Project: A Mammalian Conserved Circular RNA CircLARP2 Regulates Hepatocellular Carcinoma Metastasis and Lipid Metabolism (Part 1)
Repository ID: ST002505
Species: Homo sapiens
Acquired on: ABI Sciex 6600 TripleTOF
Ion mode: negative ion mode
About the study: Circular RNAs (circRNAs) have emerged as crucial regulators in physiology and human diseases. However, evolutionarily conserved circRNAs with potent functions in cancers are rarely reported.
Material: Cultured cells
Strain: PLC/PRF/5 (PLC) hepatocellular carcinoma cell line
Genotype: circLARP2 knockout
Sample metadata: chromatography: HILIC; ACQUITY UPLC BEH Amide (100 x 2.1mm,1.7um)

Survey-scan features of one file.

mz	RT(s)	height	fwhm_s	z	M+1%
680.6491	906	2.9e5	8	-	-
1534.3632	906	2.2e5	6	1	79
1361.2668	906	1.2e5	10	-	-
1478.2888	906	1.1e5	4	1	127
952.7102	907	1.1e6	7	1	67
1335.2514	907	9.9e5	9	1	77
694.3050	907	7.8e5	6	1	47
694.9888	907	6.6e5	6	1	53
777.5482	907	4.7e5	13	-	-
830.6100	907	4.6e5	8	1	52
392.3914	907	4.5e5	7	1	32
824.5950	907	2.4e5	8	-	-
1480.2512	907	1.9e5	6	1	80
736.6462	907	1.1e5	7	-	-
731.5606	907	1.1e5	10	-	-
738.6647	908	1.1e6	8	1	49
808.6155	908	9.7e5	11	1	68
1412.2637	908	5.1e5	6	1	86
778.5971	908	1.6e5	7	-	-
764.6021	908	1.4e5	9	-	-
616.6031	908	1.3e5	5	-	-
1351.1827	908	1.2e5	7	1	97
729.5652	908	1.0e5	13	-	-
733.6480	909	4.7e5	8	1	67
724.6478	909	1.8e5	8	-	-
752.5972	909	1.8e5	9	-	-
1362.2709	909	1.3e5	10	-	-
1417.9196	909	1.0e5	15	1	90
1334.2476	910	1.0e6	9	-	-
776.5457	910	8.9e5	13	-	-
793.5542	910	6.1e5	10	1	61
1394.9248	910	1.8e5	7	-	-
730.5587	910	1.7e5	13	-	-
725.6512	910	1.4e5	9	-	-
778.5529	910	1.3e5	13	-	-
716.6219	910	1.3e5	7	-	-
732.5968	910	1.1e5	8	-	-
957.7325	910	1.0e5	12	-	-
905.7132	910	9.6e4	31	-	-
1014.7926	911	4.4e5	10	1	69
